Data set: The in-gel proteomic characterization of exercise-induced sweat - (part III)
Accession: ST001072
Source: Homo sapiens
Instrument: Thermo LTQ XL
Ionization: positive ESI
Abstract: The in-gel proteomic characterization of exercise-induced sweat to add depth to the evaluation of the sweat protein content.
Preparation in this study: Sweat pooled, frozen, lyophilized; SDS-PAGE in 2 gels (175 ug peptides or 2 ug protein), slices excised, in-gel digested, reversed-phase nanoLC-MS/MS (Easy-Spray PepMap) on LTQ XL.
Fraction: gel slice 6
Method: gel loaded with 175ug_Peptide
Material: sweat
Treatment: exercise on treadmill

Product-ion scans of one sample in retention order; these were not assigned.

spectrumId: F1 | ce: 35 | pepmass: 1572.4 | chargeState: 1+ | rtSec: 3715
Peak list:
(1356.2 39)
(1357.6 26)
(1434.3 33)
(1510.5 25)
(1527.0 43)
(1535.2 100)
(1535.8 25)
(1540.5 35)
(1545.3 52)
(1547.7 74)

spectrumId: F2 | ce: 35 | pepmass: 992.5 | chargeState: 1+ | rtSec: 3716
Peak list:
(878.4 31)
(879.5 17)
(945.7 20)
(947.6 14)
(955.7 21)
(963.6 28)
(964.5 19)
(973.6 94)
(974.4 100)
(975.2 21)

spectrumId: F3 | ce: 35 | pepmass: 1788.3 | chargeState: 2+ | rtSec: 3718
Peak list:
(1692.1 42)
(1722.6 34)
(1809.0 70)
(1853.1 52)
(1897.6 53)
(1902.8 73)
(1913.4 32)
(1925.0 24)
(1942.9 100)
(1957.7 23)

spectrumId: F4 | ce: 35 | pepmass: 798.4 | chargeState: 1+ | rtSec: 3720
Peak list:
(652.4 4)
(669.4 100)
(751.7 8)
(753.0 5)
(761.9 7)
(770.6 18)
(779.0 7)
(779.8 26)
(780.6 12)
(781.5 9)

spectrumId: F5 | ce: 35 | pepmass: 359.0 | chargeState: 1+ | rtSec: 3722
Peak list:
(230.1 6)
(305.0 4)
(315.1 7)
(317.9 9)
(322.7 6)
(338.9 7)
(340.4 10)
(341.0 100)
(342.1 9)
(358.7 14)

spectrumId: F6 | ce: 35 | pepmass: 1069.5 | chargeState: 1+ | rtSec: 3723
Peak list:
(669.4 34)
(940.5 8)
(954.5 15)
(997.5 12)
(998.6 18)
(1023.4 21)
(1025.7 74)
(1041.5 93)
(1050.4 13)
(1051.5 100)

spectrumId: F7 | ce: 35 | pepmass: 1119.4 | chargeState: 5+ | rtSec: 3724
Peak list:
(967.5 85)
(1071.5 61)
(1082.7 64)
(1083.4 56)
(1100.6 100)
(1101.9 69)
(1223.8 49)
(1269.3 66)
(1274.2 59)
(1289.5 71)

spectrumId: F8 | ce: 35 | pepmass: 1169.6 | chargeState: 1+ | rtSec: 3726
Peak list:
(669.7 9)
(1041.5 7)
(1069.7 36)
(1070.7 24)
(1122.7 9)
(1124.6 13)
(1139.9 12)
(1140.7 100)
(1141.8 72)
(1151.5 9)

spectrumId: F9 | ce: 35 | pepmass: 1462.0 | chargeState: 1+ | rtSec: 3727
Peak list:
(659.6 48)
(883.6 32)
(1198.9 22)
(1299.2 45)
(1333.8 52)
(1371.7 74)
(1396.8 99)
(1398.0 100)
(1399.7 53)
(1442.7 20)

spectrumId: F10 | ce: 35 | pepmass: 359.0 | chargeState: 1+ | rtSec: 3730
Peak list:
(230.2 5)
(269.0 5)
(305.0 5)
(317.8 6)
(327.2 4)
(331.1 5)
(339.0 6)
(340.9 100)
(342.0 7)
(358.8 13)

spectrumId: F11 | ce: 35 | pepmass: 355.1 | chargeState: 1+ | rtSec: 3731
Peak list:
(267.0 100)
(284.7 17)
(311.1 5)
(313.9 7)
(319.0 7)
(327.2 4)
(336.9 52)
(337.9 5)
(339.1 5)
(354.9 6)

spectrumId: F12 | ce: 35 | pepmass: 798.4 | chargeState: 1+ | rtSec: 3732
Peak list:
(669.3 100)
(683.5 12)
(751.7 8)
(752.7 8)
(761.8 15)
(770.5 33)
(777.5 7)
(779.6 23)
(780.4 30)
(781.4 18)

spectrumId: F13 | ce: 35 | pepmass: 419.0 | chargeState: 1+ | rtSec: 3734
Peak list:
(330.1 6)
(374.9 6)
(377.2 4)
(377.8 10)
(383.1 8)
(400.2 8)
(400.9 100)
(401.9 4)
(403.1 12)
(418.9 9)

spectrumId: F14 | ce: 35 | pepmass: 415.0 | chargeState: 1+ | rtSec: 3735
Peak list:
(327.0 100)
(344.9 7)
(371.1 13)
(373.9 13)
(378.8 18)
(387.0 6)
(396.3 19)
(396.9 99)
(397.9 14)
(414.7 15)

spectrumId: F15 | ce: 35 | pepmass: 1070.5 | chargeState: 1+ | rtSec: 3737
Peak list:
(665.4 11)
(669.5 11)
(998.7 13)
(1008.3 18)
(1026.6 26)
(1041.4 100)
(1042.4 21)
(1049.8 12)
(1051.4 47)
(1052.8 30)

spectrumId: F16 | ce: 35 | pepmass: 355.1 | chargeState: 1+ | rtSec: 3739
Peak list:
(266.9 100)
(269.0 2)
(285.0 10)
(310.9 3)
(313.8 3)
(318.9 3)
(336.9 31)
(337.9 5)
(339.1 4)
(354.8 5)

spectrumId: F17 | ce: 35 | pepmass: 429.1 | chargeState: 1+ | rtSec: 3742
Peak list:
(341.1 84)
(374.9 10)
(384.6 9)
(387.8 8)
(390.8 13)
(392.7 29)
(410.2 14)
(410.8 100)
(411.9 19)
(428.8 20)

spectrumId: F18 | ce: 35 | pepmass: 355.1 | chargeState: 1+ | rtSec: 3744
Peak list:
(267.0 100)
(284.3 2)
(285.0 10)
(313.7 6)
(316.8 2)
(319.0 6)
(336.9 41)
(337.9 5)
(339.2 6)
(354.8 5)

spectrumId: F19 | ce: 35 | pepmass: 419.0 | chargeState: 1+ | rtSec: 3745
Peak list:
(330.1 6)
(377.7 7)
(381.1 3)
(382.7 11)
(390.9 3)
(398.9 6)
(400.9 100)
(401.7 13)
(403.0 11)
(418.9 9)

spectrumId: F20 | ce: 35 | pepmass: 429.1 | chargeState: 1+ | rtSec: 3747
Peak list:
(341.0 84)
(375.0 13)
(382.7 5)
(387.8 9)
(391.0 7)
(392.1 9)
(392.9 24)
(393.9 9)
(410.8 100)
(411.8 14)

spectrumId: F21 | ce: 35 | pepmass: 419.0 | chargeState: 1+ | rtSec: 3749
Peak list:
(330.0 7)
(373.0 4)
(377.7 8)
(382.9 10)
(398.8 4)
(400.3 17)
(400.9 100)
(401.8 10)
(403.0 15)
(418.8 16)

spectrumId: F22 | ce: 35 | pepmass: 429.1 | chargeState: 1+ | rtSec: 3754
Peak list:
(341.0 76)
(384.6 9)
(387.8 6)
(391.0 6)
(392.8 14)
(393.9 6)
(409.9 6)
(410.8 100)
(411.7 23)
(428.8 8)

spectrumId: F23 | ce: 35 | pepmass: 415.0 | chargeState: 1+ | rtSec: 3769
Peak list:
(327.0 77)
(344.4 7)
(370.8 6)
(378.7 10)
(386.6 8)
(395.0 6)
(396.8 100)
(397.8 12)
(398.9 6)
(414.8 14)

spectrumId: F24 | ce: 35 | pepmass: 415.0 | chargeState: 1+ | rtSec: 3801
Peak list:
(326.5 7)
(327.1 74)
(345.0 4)
(371.0 9)
(378.8 7)
(395.0 4)
(396.8 100)
(398.0 7)
(398.9 5)
(414.8 13)

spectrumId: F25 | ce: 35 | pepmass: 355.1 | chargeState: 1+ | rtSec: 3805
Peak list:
(261.0 2)
(266.9 100)
(284.3 4)
(285.1 9)
(314.0 3)
(318.8 5)
(336.7 35)
(337.8 6)
(339.0 8)
(354.8 9)

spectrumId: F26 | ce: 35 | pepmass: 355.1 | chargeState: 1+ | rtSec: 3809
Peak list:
(267.0 100)
(268.9 2)
(284.3 2)
(285.0 11)
(311.0 3)
(334.8 2)
(336.8 50)
(337.8 6)
(339.1 3)
(354.8 10)

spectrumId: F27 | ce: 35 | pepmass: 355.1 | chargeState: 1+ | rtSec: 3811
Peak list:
(267.0 100)
(283.1 2)
(285.0 14)
(311.0 3)
(313.7 2)
(326.9 2)
(336.8 50)
(337.8 7)
(339.0 5)
(354.9 8)

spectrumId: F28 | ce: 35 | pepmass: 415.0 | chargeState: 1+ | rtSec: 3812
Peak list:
(327.0 78)
(344.8 11)
(370.8 4)
(371.9 5)
(373.9 5)
(378.8 9)
(386.8 6)
(396.8 100)
(397.8 12)
(414.7 12)

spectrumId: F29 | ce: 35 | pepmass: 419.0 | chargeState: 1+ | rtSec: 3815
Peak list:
(328.7 3)
(374.8 5)
(377.9 4)
(380.9 3)
(382.5 3)
(398.8 3)
(400.9 100)
(401.8 6)
(403.0 12)
(418.8 13)

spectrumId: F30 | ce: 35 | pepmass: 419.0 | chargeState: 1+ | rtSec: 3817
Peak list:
(374.9 3)
(377.8 3)
(382.7 5)
(390.9 2)
(392.0 2)
(400.9 100)
(401.9 6)
(403.0 13)
(408.5 3)
(418.8 10)

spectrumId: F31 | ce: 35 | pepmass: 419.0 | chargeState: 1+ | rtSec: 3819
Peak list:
(330.2 4)
(356.7 4)
(375.0 3)
(377.7 3)
(382.8 7)
(390.8 5)
(400.8 100)
(401.8 9)
(403.1 11)
(418.8 10)

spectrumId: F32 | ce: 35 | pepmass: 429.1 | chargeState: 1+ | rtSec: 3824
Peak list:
(341.0 70)
(358.1 5)
(358.7 5)
(375.0 8)
(384.7 6)
(392.8 10)
(410.1 10)
(410.8 100)
(411.9 16)
(429.3 4)

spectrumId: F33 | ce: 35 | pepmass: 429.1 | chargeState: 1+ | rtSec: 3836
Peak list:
(341.0 62)
(358.4 7)
(374.9 9)
(383.0 4)
(384.9 4)
(392.9 8)
(408.9 5)
(410.8 100)
(411.8 15)
(428.7 13)

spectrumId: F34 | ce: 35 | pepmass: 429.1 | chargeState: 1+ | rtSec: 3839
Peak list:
(340.9 69)
(358.8 6)
(374.7 7)
(385.1 4)
(392.7 11)
(400.8 5)
(408.9 4)
(410.7 100)
(411.9 11)
(428.7 17)
